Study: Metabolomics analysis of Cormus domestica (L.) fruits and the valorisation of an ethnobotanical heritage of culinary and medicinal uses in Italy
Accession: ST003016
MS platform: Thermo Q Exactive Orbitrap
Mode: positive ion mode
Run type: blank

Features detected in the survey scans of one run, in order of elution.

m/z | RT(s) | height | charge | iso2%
526.4309 | 656 | 2.9e5 | - | -
408.9188 | 657 | 3.5e5 | - | -
253.1043 | 657 | 3.6e5 | - | -
255.1199 | 657 | 3.4e5 | - | -
133.0023 | 657 | 3.3e5 | - | -
293.2086 | 657 | 3.3e5 | - | -
285.1669 | 657 | 3.1e5 | - | -
289.1773 | 657 | 3.0e5 | - | -
279.1944 | 657 | 2.7e5 | - | -
429.2760 | 657 | 1.5e6 | - | -
408.3467 | 657 | 1.4e6 | 1 | -
436.3779 | 657 | 1.1e6 | 1 | -
267.0324 | 657 | 4.2e5 | - | -
118.9817 | 657 | 4.2e5 | - | -
363.2865 | 657 | 3.3e5 | - | -
420.3464 | 657 | 2.8e5 | - | -
327.2204 | 658 | 1.4e6 | - | -
625.5870 | 658 | 1.4e6 | 1 | -
341.2001 | 658 | 7.5e5 | - | -
343.2687 | 658 | 4.3e5 | - | -
169.0832 | 658 | 3.2e5 | - | -
171.0736 | 658 | 2.8e5 | - | -
327.1774 | 658 | 5.8e5 | - | -
373.2260 | 658 | 5.1e5 | - | -
350.3025 | 658 | 4.6e5 | - | -
107.0490 | 658 | 4.1e5 | - | -
295.1514 | 658 | 3.1e5 | - | -
391.3181 | 658 | 4.2e5 | - | -
449.3594 | 658 | 3.8e5 | - | -
155.1062 | 658 | 3.7e5 | - | -
196.0135 | 658 | 3.4e5 | - | -
137.0588 | 658 | 3.4e5 | - | -
575.4121 | 658 | 3.1e5 | - | -
185.0780 | 658 | 2.8e5 | - | -
197.1142 | 659 | 4.2e5 | - | -
165.9877 | 659 | 3.8e5 | - | -
150.0083 | 659 | 3.1e5 | - | -
131.9951 | 659 | 2.9e5 | - | -
367.2451 | 659 | 2.8e5 | - | -
430.2793 | 659 | 4.7e5 | - | -
441.2968 | 659 | 4.3e5 | - | -
171.0623 | 659 | 3.5e5 | - | -
389.3027 | 659 | 3.1e5 | - | -
702.8627 | 659 | 3.0e5 | - | -
270.2788 | 659 | 3.0e5 | - | -
284.2944 | 660 | 2.3e6 | 1 | -
149.0063 | 660 | 8.4e5 | - | -
149.0059 | 660 | 7.0e5 | - | -
332.2922 | 660 | 4.9e5 | - | -
167.9878 | 660 | 4.0e5 | - | -
586.5891 | 660 | 3.7e5 | - | -
350.8922 | 660 | 3.7e5 | - | -
448.8622 | 660 | 3.6e5 | - | -
267.1564 | 660 | 3.5e5 | - | -
424.3027 | 660 | 8.9e5 | - | -
570.3842 | 660 | 4.3e5 | - | -
185.0417 | 660 | 3.9e5 | - | -
259.0937 | 660 | 3.2e5 | - | -
165.0881 | 660 | 3.0e5 | - | -
139.0363 | 660 | 3.0e5 | - | -
115.0364 | 660 | 2.9e5 | - | -
159.0155 | 660 | 4.0e5 | - | -
116.9901 | 660 | 3.8e5 | - | -
269.1356 | 660 | 3.7e5 | - | -
191.0312 | 660 | 3.6e5 | - | -
202.9458 | 660 | 3.4e5 | - | -
155.1062 | 660 | 3.1e5 | - | -
137.0594 | 660 | 2.8e5 | - | -
381.2971 | 660 | 1.4e6 | - | -
89.9608 | 660 | 3.9e5 | - | -
87.0831 | 660 | 2.8e5 | - | -
353.2359 | 661 | 1.8e6 | - | -
367.2152 | 661 | 1.3e6 | - | -
321.2099 | 661 | 1.0e6 | - | -
395.2142 | 661 | 7.0e5 | - | -
327.2269 | 661 | 6.8e5 | - | -
705.5819 | 661 | 4.6e5 | - | -
380.2096 | 661 | 3.6e5 | - | -
152.9690 | 661 | 3.0e5 | - | -
564.6068 | 661 | 6.0e5 | - | -
628.8581 | 661 | 3.9e5 | - | -
207.0015 | 661 | 3.9e5 | - | -
171.1377 | 661 | 3.0e5 | - | -
819.5162 | 661 | 1.5e6 | 1 | -
492.4038 | 661 | 6.5e5 | - | -
298.1998 | 661 | 4.5e5 | - | -
519.3287 | 661 | 4.1e5 | - | -
164.0011 | 661 | 4.0e5 | - | -
476.3732 | 661 | 3.6e5 | - | -
517.3703 | 661 | 3.0e5 | - | -
507.2622 | 662 | 2.1e6 | - | -
121.0282 | 662 | 2.0e6 | - | -
167.0333 | 662 | 1.9e6 | - | -
478.3882 | 662 | 1.7e6 | 1 | -
549.2402 | 662 | 1.7e6 | 1 | -
113.1322 | 662 | 1.6e6 | - | -
103.3152 | 662 | 1.4e6 | - | -
499.2025 | 662 | 1.4e6 | - | -
491.2844 | 662 | 1.4e6 | 1 | -
89.2798 | 662 | 1.3e6 | - | -
520.4352 | 662 | 1.2e6 | 1 | -
89.2816 | 662 | 1.2e6 | - | -
491.2087 | 662 | 1.0e6 | - | -
543.2236 | 662 | 8.6e5 | - | -
466.3519 | 662 | 8.3e5 | - | -
261.1482 | 662 | 7.6e5 | - | -
89.3930 | 662 | 6.7e5 | - | -
310.3101 | 662 | 6.6e5 | - | -
525.2351 | 662 | 6.0e5 | - | -
531.2784 | 662 | 4.9e5 | - | -
97.8197 | 662 | 4.5e5 | - | -
155.1060 | 662 | 3.8e5 | - | -
242.2475 | 662 | 3.7e5 | - | -
110.0085 | 662 | 2.9e5 | - | -
149.9718 | 662 | 2.8e5 | - | -
71.0855 | 662 | 1.1e6 | - | -
400.2723 | 662 | 1.1e6 | - | -
410.2580 | 662 | 9.8e5 | - | -
493.2093 | 662 | 9.7e5 | - | -
71.0845 | 662 | 9.1e5 | - | -
778.6190 | 662 | 8.2e5 | - | -
459.2580 | 662 | 7.9e5 | - | -
520.5805 | 662 | 6.4e5 | - | -
503.1988 | 662 | 5.7e5 | - | -
508.5809 | 662 | 2.1e6 | 1 | -
87.0612 | 662 | 1.1e6 | - | -
87.0628 | 662 | 1.1e6 | - | -
799.5474 | 662 | 4.5e5 | - | -
270.2789 | 662 | 3.5e5 | - | -
103.0752 | 662 | 3.3e5 | - | -
131.9952 | 662 | 2.8e5 | - | -
402.3576 | 663 | 2.0e6 | - | -
129.0546 | 663 | 2.0e6 | - | -
439.2895 | 663 | 1.4e6 | - | -
444.4041 | 663 | 1.4e6 | - | -
147.0648 | 663 | 1.2e6 | - | -
479.2339 | 663 | 1.2e6 | - | -
390.2887 | 663 | 1.2e6 | - | -
175.0961 | 663 | 1.1e6 | - | -
273.2057 | 663 | 1.0e6 | - | -
473.2398 | 663 | 8.8e5 | - | -
529.2715 | 663 | 8.6e5 | - | -
487.2930 | 663 | 7.6e5 | - | -
523.2549 | 663 | 6.7e5 | - | -
446.3835 | 663 | 6.3e5 | - | -
111.0439 | 663 | 5.5e5 | - | -
140.9955 | 663 | 3.4e5 | - | -
167.1067 | 663 | 3.2e5 | - | -
143.0701 | 663 | 1.5e6 | - | -
101.0595 | 663 | 1.5e6 | - | -
98.3231 | 663 | 1.5e6 | - | -
471.2396 | 663 | 9.0e5 | - | -
84.8425 | 663 | 9.0e5 | - | -
84.8441 | 663 | 8.6e5 | - | -
671.4485 | 663 | 6.6e5 | - | -
471.3162 | 663 | 5.7e5 | - | -
545.4017 | 663 | 3.6e5 | - | -
153.1272 | 663 | 2.8e5 | - | -
143.1064 | 663 | 3.3e5 | - | -
575.4117 | 664 | 3.8e5 | - | -
123.0915 | 664 | 3.1e5 | - | -
130.0861 | 664 | 3.4e5 | - | -
278.8929 | 664 | 3.1e5 | - | -
151.0962 | 664 | 3.0e5 | - | -
359.3150 | 664 | 8.1e5 | - | -
443.2676 | 664 | 7.0e5 | - | -
640.5864 | 665 | 8.4e5 | - | -
427.3178 | 665 | 4.7e5 | - | -
338.2314 | 665 | 3.8e5 | - | -
156.9538 | 665 | 3.2e5 | - | -
98.9605 | 665 | 2.8e5 | - | -
193.0081 | 665 | 2.8e5 | - | -
268.2633 | 665 | 3.5e5 | - | -
104.1068 | 665 | 3.0e5 | - | -
546.4872 | 665 | 5.9e5 | - | -
351.2500 | 665 | 3.8e5 | - | -
165.9876 | 665 | 3.2e5 | - | -
149.9717 | 665 | 2.9e5 | - | -
325.2708 | 665 | 2.8e5 | - | -
178.9745 | 665 | 2.7e5 | - | -
338.3412 | 665 | 1.9e6 | 1 | -
360.3233 | 665 | 1.1e6 | - | -
481.2833 | 666 | 7.9e5 | - | -
207.0280 | 666 | 6.0e5 | - | -
139.1115 | 666 | 4.0e5 | - | -
487.2449 | 666 | 1.2e6 | 1 | -
861.5473 | 666 | 1.1e6 | 1 | -
539.2586 | 666 | 1.0e6 | - | -
841.5787 | 666 | 9.1e5 | 1 | -
508.3625 | 666 | 8.9e5 | - | -
239.0547 | 666 | 4.8e5 | - | -
151.0961 | 666 | 3.4e5 | - | -
494.3469 | 666 | 8.5e5 | - | -
141.0908 | 666 | 4.7e5 | - | -
407.3128 | 666 | 3.6e5 | - | -
197.0103 | 666 | 2.9e5 | - | -
338.2838 | 667 | 1.3e6 | 1 | -
125.0959 | 667 | 4.6e5 | - | -
110.0599 | 667 | 3.5e5 | - | -
139.0752 | 667 | 3.5e5 | - | -
331.2163 | 667 | 3.1e5 | - | -
125.0595 | 667 | 3.0e5 | - | -
391.3170 | 667 | 3.6e5 | - | -
151.1114 | 667 | 2.8e5 | - | -
242.2474 | 667 | 3.6e5 | - | -
137.0587 | 667 | 3.2e5 | - | -
113.0595 | 667 | 3.1e5 | - | -
72.0806 | 667 | 2.9e5 | - | -
312.3257 | 668 | 4.5e5 | - | -
183.1009 | 668 | 4.0e5 | - | -
165.0880 | 668 | 3.3e5 | - | -
162.9584 | 668 | 2.9e5 | - | -
548.6121 | 668 | 8.9e5 | 1 | -
140.0680 | 668 | 6.2e5 | - | -
427.2809 | 668 | 3.1e5 | - | -
356.2782 | 668 | 2.9e5 | - | -
519.3648 | 669 | 5.2e5 | - | -
397.3284 | 669 | 4.6e5 | - | -
86.0599 | 669 | 4.1e5 | - | -
317.1145 | 669 | 3.6e5 | - | -
178.9103 | 669 | 3.0e5 | - | -
123.1165 | 669 | 2.8e5 | - | -
536.6121 | 669 | 2.0e6 | 1 | -
353.3021 | 669 | 5.4e5 | - | -
364.3567 | 669 | 3.4e5 | - | -
493.3860 | 669 | 4.0e5 | - | -
551.3909 | 670 | 3.2e5 | - | -
537.3755 | 670 | 6.3e5 | - | -
74.0680 | 670 | 4.0e5 | - | -
405.2429 | 670 | 6.4e5 | - | -
129.9593 | 670 | 2.9e5 | - | -
668.6179 | 671 | 1.3e6 | 1 | -
289.1770 | 671 | 2.8e5 | - | -
162.9915 | 671 | 1.2e6 | - | -
383.3989 | 671 | 8.3e5 | - | -
539.3914 | 671 | 6.0e5 | - | -
367.2452 | 671 | 3.0e5 | - | -
257.1357 | 671 | 2.8e5 | - | -
216.9993 | 672 | 3.2e5 | - | -
168.9191 | 672 | 3.1e5 | - | -
149.0069 | 672 | 8.1e5 | - | -
268.2633 | 672 | 3.1e5 | - | -
161.0563 | 672 | 2.9e5 | - | -
563.3913 | 672 | 7.3e5 | - | -
127.0387 | 672 | 4.0e5 | - | -
267.1199 | 672 | 3.5e5 | - | -
104.0704 | 672 | 3.0e5 | - | -
140.9955 | 672 | 2.9e5 | - | -
298.1996 | 672 | 2.8e5 | - | -
155.1066 | 673 | 3.7e5 | - | -
575.4118 | 673 | 3.0e5 | - | -
94.0650 | 673 | 2.9e5 | - | -
166.0643 | 673 | 2.8e5 | - | -
123.0915 | 673 | 3.0e5 | - | -
289.9252 | 673 | 2.8e5 | - | -
565.4068 | 673 | 9.1e5 | - | -
98.9609 | 673 | 3.7e5 | - | -
192.9793 | 673 | 3.7e5 | - | -
153.0700 | 673 | 3.2e5 | - | -
165.0881 | 673 | 3.0e5 | - | -
372.8812 | 673 | 3.0e5 | - | -
295.1513 | 674 | 2.9e5 | - | -
137.0958 | 674 | 3.4e5 | - | -
262.9158 | 674 | 3.3e5 | - | -
293.2085 | 674 | 3.2e5 | - | -
350.3413 | 674 | 1.5e6 | 1 | -
197.0104 | 674 | 3.1e5 | - | -
312.3257 | 675 | 2.0e6 | 1 | -
831.5737 | 675 | 6.3e5 | - | -
100.0755 | 675 | 3.0e5 | - | -
334.3076 | 675 | 2.0e6 | 1 | -
139.0363 | 675 | 4.0e5 | - | -
860.6078 | 675 | 3.8e5 | - | -
203.1275 | 675 | 3.0e5 | - | -
397.3308 | 675 | 1.3e6 | - | -
331.2162 | 675 | 4.0e5 | - | -
159.0153 | 675 | 3.4e5 | - | -
337.1981 | 675 | 3.0e5 | - | -
492.4039 | 676 | 9.3e5 | - | -
355.2517 | 676 | 8.2e5 | - | -
369.2311 | 676 | 4.9e5 | - | -
456.4041 | 676 | 4.1e5 | - | -
297.1670 | 676 | 4.0e5 | - | -
564.6431 | 676 | 3.5e5 | - | -
379.2449 | 676 | 2.8e5 | - | -
553.4068 | 676 | 1.2e6 | - | -
811.6049 | 676 | 6.0e5 | 1 | -
149.9717 | 676 | 3.0e5 | - | -
457.2708 | 677 | 1.8e6 | 1 | -
465.3764 | 677 | 8.5e5 | - | -
509.2846 | 677 | 6.4e5 | - | -
859.6045 | 677 | 6.1e5 | - | -
204.1415 | 677 | 4.0e5 | - | -
832.5771 | 677 | 3.7e5 | - | -
98.9601 | 677 | 3.4e5 | - | -
315.1775 | 677 | 3.2e5 | - | -
225.1456 | 677 | 3.1e5 | - | -
183.1017 | 677 | 3.1e5 | - | -
503.2668 | 677 | 3.1e5 | - | -
381.2611 | 677 | 2.8e5 | - | -
143.0701 | 677 | 3.7e5 | - | -
493.4073 | 677 | 3.4e5 | - | -
139.1116 | 677 | 3.2e5 | - | -
255.1489 | 677 | 3.1e5 | - | -
407.3127 | 677 | 3.2e5 | - | -
419.2588 | 678 | 3.2e5 | - | -
127.0387 | 678 | 2.9e5 | - | -
579.4225 | 678 | 2.1e6 | 1 | -
397.4144 | 678 | 3.9e5 | - | -
295.1514 | 678 | 3.7e5 | - | -
178.9103 | 678 | 2.8e5 | - | -
382.8722 | 678 | 2.7e5 | - | -
376.2971 | 678 | 1.0e6 | 1 | -
383.3991 | 678 | 9.1e5 | - | -
116.9815 | 678 | 5.9e5 | - | -
422.2942 | 678 | 5.2e5 | - | -
421.3286 | 678 | 4.9e5 | - | -
116.9900 | 678 | 3.7e5 | - | -
104.1068 | 678 | 2.9e5 | - | -
579.6626 | 679 | 3.9e5 | - | -
321.2397 | 679 | 3.8e5 | - | -
241.0289 | 679 | 3.8e5 | - | -
307.2243 | 679 | 3.4e5 | - | -
327.2524 | 679 | 3.0e5 | - | -
367.2452 | 679 | 2.9e5 | - | -
285.2420 | 679 | 2.9e5 | - | -
265.1409 | 679 | 2.8e5 | - | -
493.3491 | 679 | 8.2e5 | - | -
578.6590 | 679 | 6.4e5 | - | -
262.9158 | 679 | 3.6e5 | - | -
293.2085 | 679 | 3.3e5 | - | -
372.8813 | 679 | 2.9e5 | - | -
278.8929 | 679 | 3.6e5 | - | -
433.3301 | 680 | 9.6e5 | - | -
149.0229 | 680 | 2.0e6 | - | -
289.1772 | 680 | 3.0e5 | - | -
409.3283 | 680 | 1.1e6 | - | -
297.2786 | 680 | 7.3e5 | - | -
150.0083 | 680 | 4.1e5 | - | -
183.1000 | 680 | 3.3e5 | - | -
311.1822 | 680 | 3.0e5 | - | -
368.1527 | 680 | 3.0e5 | - | -
193.1308 | 680 | 3.0e5 | - | -
334.3076 | 680 | 2.9e5 | - | -
143.1064 | 681 | 4.4e5 | - | -
195.1223 | 681 | 3.5e5 | - | -
129.9593 | 681 | 3.2e5 | - | -
201.0234 | 681 | 3.0e5 | - | -
434.3344 | 681 | 3.0e5 | - | -
194.1145 | 681 | 2.9e5 | - | -
142.0836 | 681 | 3.6e5 | - | -
381.2608 | 681 | 3.0e5 | - | -
349.2342 | 681 | 2.9e5 | - | -
98.9606 | 681 | 3.4e5 | - | -
187.0935 | 681 | 3.1e5 | - | -
172.0940 | 681 | 3.0e5 | - | -
262.9921 | 681 | 2.9e5 | - | -
162.9914 | 682 | 1.2e6 | - | -
159.0155 | 682 | 3.9e5 | - | -
269.2472 | 682 | 3.6e5 | - | -
255.1489 | 682 | 3.0e5 | - | -
139.1115 | 682 | 2.9e5 | - | -
137.0958 | 682 | 2.8e5 | - | -
283.1514 | 682 | 3.0e5 | - | -
104.1068 | 682 | 2.8e5 | - | -
162.9915 | 683 | 1.0e6 | - | -
241.1043 | 683 | 3.2e5 | - | -
269.1719 | 683 | 3.0e5 | - | -
440.8685 | 683 | 3.0e5 | - | -
388.3545 | 683 | 7.6e5 | - | -
140.9955 | 683 | 3.5e5 | - | -
171.0736 | 683 | 3.5e5 | - | -
284.9099 | 683 | 3.3e5 | - | -
211.1298 | 683 | 3.2e5 | - | -
143.0693 | 683 | 2.9e5 | - | -
185.0311 | 683 | 2.8e5 | - | -
366.3726 | 683 | 9.2e5 | - | -
123.0915 | 683 | 2.8e5 | - | -
149.0229 | 684 | 1.9e6 | - | -
167.0337 | 684 | 9.0e5 | - | -
159.0145 | 684 | 3.1e5 | - | -
130.0861 | 684 | 2.8e5 | - | -
497.3959 | 684 | 3.3e5 | - | -
156.9539 | 684 | 3.2e5 | - | -
293.2084 | 684 | 3.2e5 | - | -
139.0737 | 684 | 3.2e5 | - | -
86.0599 | 684 | 3.2e5 | - | -
240.9024 | 684 | 3.0e5 | - | -
783.6459 | 684 | 4.0e5 | - | -
349.2344 | 684 | 3.0e5 | - | -
129.0907 | 684 | 2.9e5 | - | -
337.2708 | 685 | 3.3e5 | - | -
197.0103 | 685 | 3.2e5 | - | -
385.3067 | 686 | 4.2e5 | - | -
98.9610 | 686 | 3.9e5 | - | -
557.5261 | 686 | 3.1e5 | - | -
111.0802 | 686 | 2.9e5 | - | -
228.9554 | 686 | 2.8e5 | - | -
158.0866 | 686 | 2.8e5 | - | -
175.0323 | 686 | 2.7e5 | - | -
